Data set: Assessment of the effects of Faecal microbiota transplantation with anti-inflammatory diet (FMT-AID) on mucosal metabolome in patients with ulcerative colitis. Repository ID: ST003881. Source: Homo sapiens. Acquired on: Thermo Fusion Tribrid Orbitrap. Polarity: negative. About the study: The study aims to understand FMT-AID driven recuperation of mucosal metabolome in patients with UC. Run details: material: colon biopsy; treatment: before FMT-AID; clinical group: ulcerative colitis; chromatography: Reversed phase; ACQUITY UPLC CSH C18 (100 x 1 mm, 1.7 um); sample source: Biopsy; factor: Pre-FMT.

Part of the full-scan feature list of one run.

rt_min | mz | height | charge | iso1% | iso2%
4.64 | 262.0392 | 1.8e4 | - | - | -
4.64 | 293.1146 | 1.3e4 | - | - | -
4.64 | 436.1728 | 1.1e4 | - | - | -
4.64 | 369.8611 | 9.7e3 | - | - | -
4.64 | 590.1259 | 9.1e3 | - | - | -
4.64 | 174.9605 | 8.1e3 | - | - | -
4.64 | 88.9879 | 7.0e3 | - | - | -
4.64 | 115.0035 | 7.0e3 | - | - | -
4.64 | 305.9318 | 6.6e3 | - | - | -
4.67 | 595.1425 | 8.4e4 | 1 | 25 | -
4.67 | 673.0796 | 4.8e4 | 1 | 23 | -
4.67 | 447.1922 | 2.5e4 | - | - | -
4.67 | 244.0287 | 2.4e4 | - | - | -
4.67 | 279.1352 | 1.0e4 | - | - | -
4.67 | 72.3441 | 1.0e4 | - | - | -
4.67 | 489.2317 | 9.9e3 | - | - | -
4.67 | 142.9289 | 9.8e3 | - | - | -
4.67 | 116.9422 | 9.6e3 | - | - | -
4.67 | 497.5689 | 8.8e3 | - | - | -
4.67 | 143.9334 | 8.1e3 | - | - | -
4.67 | 437.8486 | 7.8e3 | - | - | -
4.67 | 508.8765 | 7.0e3 | - | - | -
4.67 | 300.9023 | 6.9e3 | - | - | -
4.67 | 356.8308 | 5.9e3 | - | - | -
4.70 | 225.0881 | 8.4e4 | - | - | -
4.70 | 611.1373 | 5.3e4 | 1 | 24 | -
4.70 | 91.0131 | 4.6e4 | - | - | -
4.70 | 201.1245 | 3.6e4 | - | - | -
4.70 | 146.9232 | 3.0e4 | - | - | -
4.70 | 809.3807 | 2.6e4 | - | - | -
4.70 | 448.1840 | 2.1e4 | - | - | -
4.70 | 299.0732 | 1.8e4 | - | - | -
4.70 | 101.9407 | 1.3e4 | - | - | -
4.70 | 159.0298 | 1.1e4 | - | - | -
4.70 | 142.9248 | 1.1e4 | - | - | -
4.70 | 328.1516 | 9.2e3 | - | - | -
4.70 | 299.9193 | 8.0e3 | - | - | -
4.70 | 139.0399 | 6.4e3 | - | - | -
4.70 | 186.0408 | 5.9e3 | - | - | -
4.70 | 174.9816 | 5.6e3 | - | - | -
4.73 | 187.1088 | 6.4e4 | - | - | -
4.73 | 90.9948 | 3.8e4 | - | - | -
4.73 | 276.0184 | 2.7e4 | - | - | -
4.73 | 255.0964 | 9.0e3 | - | - | -
4.73 | 100.0038 | 7.7e3 | - | - | -
4.76 | 331.0913 | 2.7e4 | - | - | -
4.76 | 112.9990 | 2.4e4 | - | - | -
4.76 | 251.0787 | 1.9e4 | - | - | -
4.76 | 89.0150 | 1.5e4 | - | - | -
4.76 | 531.3151 | 1.2e4 | - | - | -
4.76 | 353.1469 | 1.1e4 | - | - | -
4.76 | 163.9413 | 1.1e4 | - | - | -
4.76 | 359.8712 | 1.0e4 | - | - | -
4.76 | 237.9078 | 8.9e3 | - | - | -
4.76 | 610.0593 | 7.8e3 | - | - | -
4.76 | 316.8876 | 7.4e3 | - | - | -
4.76 | 390.9816 | 5.6e3 | - | - | -
4.78 | 565.0481 | 4.8e4 | - | - | -
4.78 | 651.3001 | 3.0e4 | 1 | 31 | -
4.78 | 353.8962 | 2.6e4 | - | - | -
4.78 | 640.1027 | 1.2e4 | - | - | -
4.78 | 90.9978 | 1.1e4 | - | - | -
4.78 | 440.2154 | 8.2e3 | - | - | -
4.78 | 241.8922 | 7.1e3 | - | - | -
4.78 | 309.8702 | 6.3e3 | - | - | -
4.81 | 221.0932 | 2.2e4 | - | - | -
4.81 | 251.1138 | 2.2e4 | - | - | -
4.81 | 179.0560 | 2.1e4 | - | - | -
4.81 | 449.5882 | 1.7e4 | - | - | -
4.81 | 334.1411 | 1.6e4 | - | - | -
4.81 | 343.1625 | 1.4e4 | - | - | -
4.81 | 283.9135 | 6.7e3 | - | - | -
4.84 | 376.0666 | 5.6e4 | - | - | -
4.84 | 259.1301 | 4.6e4 | - | - | -
4.84 | 374.1571 | 3.0e4 | - | - | -
4.84 | 371.9011 | 2.5e4 | - | - | -
4.84 | 368.1692 | 2.0e4 | - | - | -
4.84 | 300.1819 | 1.8e4 | - | - | -
4.84 | 454.2311 | 1.8e4 | - | - | -
4.84 | 473.2368 | 1.5e4 | - | - | -
4.84 | 380.1465 | 1.4e4 | - | - | -
4.84 | 423.0019 | 1.1e4 | - | - | -
4.84 | 162.9336 | 1.1e4 | - | - | -
4.84 | 291.8651 | 1.0e4 | - | - | -
4.84 | 208.9343 | 9.8e3 | - | - | -
4.84 | 222.9501 | 7.6e3 | - | - | -
4.84 | 277.8769 | 7.0e3 | - | - | -
4.84 | 159.1026 | 6.6e3 | - | - | -
4.84 | 596.1265 | 6.2e3 | - | - | -
4.87 | 90.9941 | 4.5e4 | - | - | -
4.87 | 345.1782 | 4.1e4 | - | - | -
4.87 | 156.0665 | 2.2e4 | - | - | -
4.87 | 153.0193 | 1.4e4 | - | - | -
4.87 | 601.1418 | 1.3e4 | - | - | -
4.87 | 202.0722 | 9.1e3 | - | - | -
4.87 | 665.1133 | 9.0e3 | - | - | -
4.87 | 314.1360 | 8.5e3 | - | - | -
4.87 | 166.0590 | 8.5e3 | - | - | -
4.87 | 495.0865 | 8.2e3 | - | - | -
4.87 | 248.0778 | 6.2e3 | - | - | -
4.90 | 245.1144 | 4.3e4 | - | - | -
4.90 | 464.2504 | 3.3e4 | - | - | -
4.90 | 387.0254 | 3.1e4 | - | - | -
4.90 | 404.0155 | 2.8e4 | - | - | -
4.90 | 277.1196 | 2.5e4 | - | - | -
4.90 | 549.0879 | 2.4e4 | - | - | -
4.90 | 227.1038 | 1.4e4 | - | - | -
4.90 | 481.2407 | 9.6e3 | - | - | -
4.90 | 469.2420 | 8.1e3 | - | - | -
4.93 | 286.0910 | 9.2e4 | - | - | -
4.93 | 385.1730 | 3.7e4 | - | - | -
4.93 | 318.0288 | 2.4e4 | - | - | -
4.93 | 365.8838 | 2.2e4 | - | - | -
4.93 | 88.0403 | 2.1e4 | - | - | -
4.93 | 348.0614 | 1.4e4 | - | - | -
4.93 | 773.3805 | 1.4e4 | - | - | -
4.93 | 254.0803 | 1.3e4 | - | - | -
4.93 | 708.3216 | 1.3e4 | - | - | -
4.93 | 354.0786 | 1.3e4 | - | - | -
4.93 | 281.0992 | 1.1e4 | - | - | -
4.93 | 233.9470 | 1.1e4 | - | - | -
4.93 | 238.9969 | 1.1e4 | - | - | -
4.93 | 359.1575 | 1.1e4 | - | - | -
4.93 | 402.1996 | 8.9e3 | - | - | -
4.93 | 336.8908 | 8.7e3 | - | - | -
4.93 | 73.0293 | 8.2e3 | - | - | -
4.93 | 440.2627 | 8.0e3 | - | - | -
4.93 | 168.0302 | 7.2e3 | - | - | -
4.93 | 182.0458 | 6.8e3 | - | - | -
4.93 | 150.9812 | 6.4e3 | - | - | -
4.93 | 390.8744 | 6.0e3 | - | - | -
4.96 | 146.9232 | 3.1e4 | - | - | -
4.96 | 219.0776 | 2.0e4 | - | - | -
4.96 | 275.8799 | 1.9e4 | - | - | -
4.96 | 525.3158 | 1.2e4 | - | - | -
4.96 | 340.9933 | 9.7e3 | - | - | -
4.96 | 112.0039 | 8.6e3 | - | - | -
4.96 | 433.8717 | 7.2e3 | - | - | -
4.96 | 136.0331 | 6.7e3 | - | - | -
4.96 | 194.0459 | 5.8e3 | - | - | -
4.99 | 275.0887 | 2.2e4 | - | - | -
4.99 | 192.0666 | 1.1e4 | - | - | -
4.99 | 116.9420 | 8.5e3 | - | - | -
4.99 | 299.9193 | 8.3e3 | - | - | -
4.99 | 602.3523 | 7.8e3 | - | - | -
4.99 | 102.9486 | 6.8e3 | - | - | -
4.99 | 301.1519 | 6.5e3 | - | - | -
5.02 | 392.1465 | 3.5e4 | - | - | -
5.02 | 387.2251 | 3.1e4 | - | - | -
5.02 | 438.0746 | 1.3e4 | - | - | -
5.02 | 562.1197 | 1.2e4 | - | - | -
5.05 | 91.0130 | 4.5e4 | - | - | -
5.05 | 457.5856 | 2.4e4 | - | - | -
5.05 | 196.9855 | 2.3e4 | - | - | -
5.05 | 284.9913 | 1.9e4 | - | - | -
5.05 | 91.0059 | 1.5e4 | - | - | -
5.05 | 376.0863 | 1.1e4 | - | - | -
5.05 | 286.9085 | 9.1e3 | - | - | -
5.05 | 320.8865 | 7.4e3 | - | - | -
5.05 | 132.8677 | 6.4e3 | - | - | -
5.05 | 90.9082 | 6.1e3 | - | - | -
5.08 | 257.9138 | 3.0e4 | - | - | -
5.08 | 424.2206 | 2.4e4 | - | - | -
5.08 | 289.8856 | 1.8e4 | - | - | -
5.08 | 629.0740 | 1.5e4 | - | - | -
5.08 | 291.8838 | 1.3e4 | - | - | -
5.08 | 371.1939 | 1.2e4 | - | - | -
5.08 | 727.3999 | 1.2e4 | - | - | -
5.08 | 227.8944 | 9.3e3 | - | - | -
5.08 | 173.1183 | 6.6e3 | - | - | -
5.11 | 154.0509 | 3.4e4 | - | - | -
5.11 | 232.0286 | 2.2e4 | - | - | -
5.11 | 304.5262 | 1.2e4 | - | - | -
5.11 | 396.8913 | 5.8e3 | - | - | -
5.14 | 588.1101 | 6.6e4 | - | - | -
5.14 | 335.8911 | 5.7e4 | - | - | -
5.14 | 483.2189 | 2.1e4 | - | - | -
5.14 | 288.1567 | 1.8e4 | - | - | -
5.14 | 322.1410 | 1.2e4 | - | - | -
5.14 | 162.9337 | 1.1e4 | - | - | -
5.14 | 262.9119 | 9.8e3 | - | - | -
5.14 | 477.5659 | 8.5e3 | - | - | -
5.14 | 153.0556 | 8.1e3 | - | - | -
5.14 | 154.9961 | 8.1e3 | - | - | -
5.14 | 150.9817 | 6.8e3 | - | - | -
5.14 | 579.0275 | 6.7e3 | - | - | -
5.14 | 187.9418 | 6.3e3 | - | - | -
5.17 | 251.1039 | 5.6e4 | - | - | -
5.17 | 583.2738 | 3.0e4 | - | - | -
5.17 | 346.1622 | 2.0e4 | - | - | -
5.17 | 392.1578 | 1.3e4 | - | - | -
5.17 | 373.1731 | 1.2e4 | - | - | -
5.17 | 212.9975 | 1.1e4 | - | - | -
5.17 | 514.8935 | 9.5e3 | - | - | -
5.17 | 508.8765 | 9.0e3 | - | - | -
5.17 | 421.8837 | 8.9e3 | - | - | -
5.17 | 135.9019 | 8.1e3 | - | - | -
5.17 | 147.0662 | 7.6e3 | - | - | -
5.17 | 232.9351 | 7.0e3 | - | - | -
5.17 | 218.9635 | 6.9e3 | - | - | -
5.17 | 246.9365 | 6.4e3 | - | - | -
5.20 | 176.0386 | 1.0e5 | - | - | -
5.20 | 208.9343 | 8.3e3 | - | - | -
5.20 | 198.9317 | 7.9e3 | - | - | -
5.20 | 283.9135 | 7.9e3 | - | - | -
5.20 | 443.8656 | 7.7e3 | - | - | -
5.20 | 172.9579 | 6.1e3 | - | - | -
5.23 | 90.9939 | 5.1e4 | - | - | -
5.23 | 482.2164 | 4.0e4 | - | - | -
5.23 | 89.0152 | 1.6e4 | - | - | -
5.23 | 335.1364 | 1.4e4 | - | - | -
5.23 | 118.9326 | 1.3e4 | - | - | -
5.23 | 154.9750 | 1.1e4 | - | - | -
5.23 | 116.9146 | 9.2e3 | - | - | -
5.23 | 150.0262 | 7.3e3 | - | - | -
5.23 | 150.9813 | 7.2e3 | - | - | -
5.23 | 248.0777 | 6.1e3 | - | - | -
5.23 | 174.9308 | 5.8e3 | - | - | -
5.26 | 185.0431 | 5.3e4 | - | - | -
5.26 | 364.1533 | 4.0e4 | - | - | -
5.26 | 307.8907 | 2.5e4 | - | - | -
5.26 | 316.1516 | 2.5e4 | - | - | -
5.26 | 202.0333 | 1.5e4 | - | - | -
5.26 | 403.1837 | 1.2e4 | - | - | -
5.26 | 326.9038 | 8.1e3 | - | - | -
5.26 | 277.8769 | 7.5e3 | - | - | -
5.26 | 252.9036 | 7.5e3 | - | - | -
5.26 | 390.9815 | 6.1e3 | - | - | -
5.29 | 251.1138 | 2.5e4 | - | - | -
5.29 | 589.1138 | 1.4e4 | - | - | -
5.29 | 90.9966 | 1.2e4 | - | - | -
5.29 | 465.0856 | 1.1e4 | - | - | -
5.29 | 315.1676 | 9.0e3 | - | - | -
5.29 | 325.9013 | 7.9e3 | - | - | -
5.29 | 224.9993 | 6.4e3 | - | - | -
5.32 | 221.0932 | 5.4e4 | - | - | -
5.32 | 112.9990 | 2.2e4 | - | - | -
5.32 | 245.1144 | 1.4e4 | - | - | -
5.32 | 83.0501 | 1.1e4 | - | - | -
5.32 | 199.0976 | 8.7e3 | - | - | -
5.32 | 95.0249 | 7.6e3 | - | - | -
5.32 | 137.0355 | 6.1e3 | - | - | -
5.35 | 628.0703 | 6.8e4 | - | - | -
5.35 | 167.0325 | 2.5e4 | - | - | -
5.35 | 612.3479 | 1.7e4 | - | - | -
5.35 | 475.0326 | 1.2e4 | - | - | -
5.35 | 360.1415 | 8.0e3 | - | - | -
5.35 | 103.9200 | 5.2e3 | - | - | -
5.38 | 394.0107 | 5.7e4 | - | - | -
5.38 | 348.0052 | 4.7e4 | - | - | -
5.38 | 407.0451 | 3.1e4 | - | - | -
5.38 | 235.1089 | 3.1e4 | - | - | -
5.38 | 351.0134 | 2.8e4 | - | - | -
5.38 | 469.0155 | 2.6e4 | - | - | -
5.38 | 293.0522 | 1.1e4 | - | - | -
5.38 | 669.0976 | 9.4e3 | - | - | -
5.38 | 650.0523 | 8.9e3 | - | - | -
5.38 | 107.0501 | 6.3e3 | - | - | -
5.38 | 183.0662 | 6.1e3 | - | - | -
5.38 | 130.9288 | 5.9e3 | - | - | -
5.38 | 535.0375 | 5.9e3 | - | - | -
5.38 | 237.9166 | 5.8e3 | - | - | -
5.41 | 401.0281 | 4.9e4 | - | - | -
5.41 | 91.0129 | 4.8e4 | - | - | -
5.41 | 443.9931 | 2.3e4 | - | - | -
5.41 | 461.9982 | 2.3e4 | - | - | -
5.41 | 89.0257 | 1.7e4 | - | - | -
5.41 | 89.0334 | 1.5e4 | - | - | -
5.41 | 333.5443 | 1.1e4 | - | - | -
5.41 | 112.9876 | 1.0e4 | - | - | -
5.41 | 173.1183 | 7.5e3 | - | - | -
5.41 | 90.9081 | 6.4e3 | - | - | -
5.41 | 379.0506 | 6.4e3 | - | - | -
5.41 | 208.0544 | 6.2e3 | - | - | -
5.44 | 147.0120 | 1.0e4 | - | - | -
5.44 | 137.9911 | 8.3e3 | - | - | -
5.44 | 612.1212 | 6.8e3 | - | - | -
5.47 | 497.1892 | 9.0e4 | 1 | 23 | -
5.47 | 277.0654 | 3.6e4 | - | - | -
5.47 | 583.3604 | 3.5e4 | - | - | -
5.47 | 297.1557 | 3.2e4 | - | - | -
5.47 | 464.2152 | 2.2e4 | - | - | -
5.47 | 264.0127 | 1.3e4 | - | - | -
5.47 | 829.4795 | 1.0e4 | - | - | -
5.47 | 272.1617 | 9.8e3 | - | - | -
5.47 | 538.3000 | 9.4e3 | - | - | -
5.50 | 227.1402 | 7.6e4 | 1 | 12 | -
5.50 | 259.0760 | 2.6e4 | - | - | -
5.50 | 468.3194 | 2.4e4 | - | - | -
5.50 | 513.3407 | 2.2e4 | - | - | -
5.50 | 272.9674 | 1.5e4 | - | - | -
5.50 | 295.1276 | 1.2e4 | - | - | -
5.50 | 112.0038 | 7.8e3 | - | - | -
5.50 | 98.9642 | 7.4e3 | - | - | -
5.50 | 174.9307 | 6.7e3 | - | - | -
5.52 | 227.1038 | 9.6e4 | - | - | -
5.52 | 400.1979 | 8.4e4 | - | - | -
5.52 | 240.9943 | 5.4e4 | - | - | -
5.52 | 541.2994 | 3.8e4 | - | - | -
5.52 | 732.2886 | 3.0e4 | - | - | -
5.52 | 331.0608 | 2.7e4 | - | - | -
5.52 | 689.0745 | 2.7e4 | - | - | -
5.52 | 393.1418 | 1.7e4 | - | - | -
5.52 | 328.1881 | 1.4e4 | - | - | -
5.52 | 355.1990 | 7.3e3 | - | - | -
5.52 | 237.0617 | 6.9e3 | - | - | -
5.55 | 249.0382 | 5.2e4 | - | - | -
5.55 | 219.0511 | 4.9e4 | - | - | -
5.55 | 295.1400 | 3.6e4 | - | - | -
5.55 | 302.1359 | 3.1e4 | - | - | -
5.55 | 196.9854 | 2.4e4 | - | - | -
5.55 | 127.0399 | 2.4e4 | - | - | -
5.55 | 293.1145 | 1.8e4 | - | - | -
5.55 | 125.0243 | 1.3e4 | - | - | -
5.55 | 219.0875 | 1.3e4 | - | - | -
5.55 | 372.1891 | 1.1e4 | - | - | -
5.55 | 381.2145 | 1.0e4 | - | - | -
5.55 | 174.9604 | 9.2e3 | - | - | -
5.55 | 544.2263 | 7.5e3 | - | - | -
5.58 | 208.0615 | 8.1e4 | - | - | -
5.58 | 279.0989 | 2.6e4 | - | - | -
5.58 | 184.0615 | 1.3e4 | - | - | -
5.58 | 319.0971 | 1.2e4 | - | - | -
5.58 | 416.2154 | 1.2e4 | - | - | -
5.58 | 374.1571 | 1.1e4 | - | - | -
5.58 | 99.0450 | 1.1e4 | - | - | -
5.58 | 171.9469 | 9.1e3 | - | - | -
5.58 | 101.0606 | 8.1e3 | - | - | -
5.58 | 340.9932 | 7.0e3 | - | - | -
5.58 | 166.0590 | 6.0e3 | - | - | -
5.61 | 112.9990 | 2.1e4 | - | - | -
5.61 | 429.2105 | 1.3e4 | - | - | -
5.61 | 214.0487 | 7.7e3 | - | - | -
5.61 | 229.0120 | 6.9e3 | - | - | -
5.64 | 275.0321 | 1.0e5 | - | - | -
5.64 | 142.0509 | 6.8e4 | - | - | -
5.64 | 320.0124 | 4.8e4 | - | - | -
5.64 | 148.0437 | 3.8e4 | - | - | -
5.64 | 326.0294 | 3.7e4 | - | - | -
5.64 | 289.9798 | 3.5e4 | - | - | -
5.64 | 191.0538 | 2.2e4 | - | - | -
5.64 | 248.0131 | 2.0e4 | - | - | -
5.64 | 388.0000 | 1.9e4 | - | - | -
5.64 | 394.0169 | 1.1e4 | - | - | -
5.67 | 190.0595 | 1.3e4 | - | - | -
5.67 | 320.0625 | 7.9e3 | - | - | -
5.67 | 289.9348 | 5.9e3 | - | - | -
5.70 | 291.0989 | 2.6e4 | - | - | -
5.70 | 229.1558 | 1.9e4 | - | - | -
5.70 | 428.2881 | 1.5e4 | - | - | -
5.70 | 330.1672 | 9.7e3 | - | - | -
5.70 | 386.0488 | 8.0e3 | - | - | -
5.70 | 196.0615 | 7.0e3 | - | - | -
5.70 | 143.9337 | 6.8e3 | - | - | -
5.70 | 246.9366 | 6.1e3 | - | - | -
5.73 | 668.0962 | 3.6e4 | - | - | -
5.73 | 314.1724 | 2.7e4 | - | - | -
5.73 | 336.1203 | 1.7e4 | - | - | -
5.73 | 298.1774 | 1.3e4 | - | - | -
5.73 | 457.0470 | 1.1e4 | - | - | -
5.73 | 208.9346 | 1.0e4 | - | - | -
5.73 | 431.1786 | 1.0e4 | - | - | -
5.73 | 174.9605 | 8.2e3 | - | - | -
5.73 | 113.0606 | 7.8e3 | - | - | -
5.73 | 468.5606 | 7.4e3 | - | - | -
5.73 | 167.0349 | 7.4e3 | - | - | -
5.73 | 190.8883 | 6.6e3 | - | - | -
5.73 | 220.0616 | 6.3e3 | - | - | -
5.76 | 91.0048 | 7.0e4 | - | - | -
5.76 | 284.1618 | 3.8e4 | - | - | -
5.76 | 586.2370 | 2.0e4 | - | - | -
5.76 | 508.2051 | 1.9e4 | - | - | -
5.76 | 162.9335 | 1.0e4 | - | - | -
5.76 | 681.1083 | 7.7e3 | - | - | -
5.79 | 128.0174 | 1.6e4 | - | - | -
5.79 | 170.0458 | 1.3e4 | - | - | -
5.79 | 326.9038 | 1.0e4 | - | - | -
5.79 | 168.9906 | 8.5e3 | - | - | -
5.79 | 159.8938 | 7.8e3 | - | - | -
5.79 | 195.9891 | 7.3e3 | - | - | -
5.82 | 91.0130 | 4.4e4 | - | - | -
5.82 | 90.9946 | 2.6e4 | - | - | -
5.82 | 246.9681 | 1.6e4 | - | - | -
5.82 | 204.0303 | 1.5e4 | - | - | -
5.82 | 160.0403 | 1.5e4 | - | - | -
5.82 | 141.0556 | 1.0e4 | - | - | -
5.82 | 356.1829 | 7.8e3 | - | - | -
5.82 | 172.9579 | 6.9e3 | - | - | -
5.82 | 232.9446 | 6.5e3 | - | - | -
5.85 | 350.1360 | 3.4e4 | - | - | -
5.85 | 584.3782 | 1.8e4 | - | - | -
5.85 | 460.1075 | 1.5e4 | - | - | -
5.85 | 324.0373 | 1.3e4 | - | - | -
5.85 | 155.0349 | 9.3e3 | - | - | -
5.85 | 252.9036 | 9.0e3 | - | - | -
5.85 | 291.8652 | 7.7e3 | - | - | -
5.85 | 283.9134 | 7.2e3 | - | - | -
5.85 | 172.0615 | 7.1e3 | - | - | -
5.85 | 181.9917 | 6.5e3 | - | - | -
5.85 | 174.9311 | 6.3e3 | - | - | -
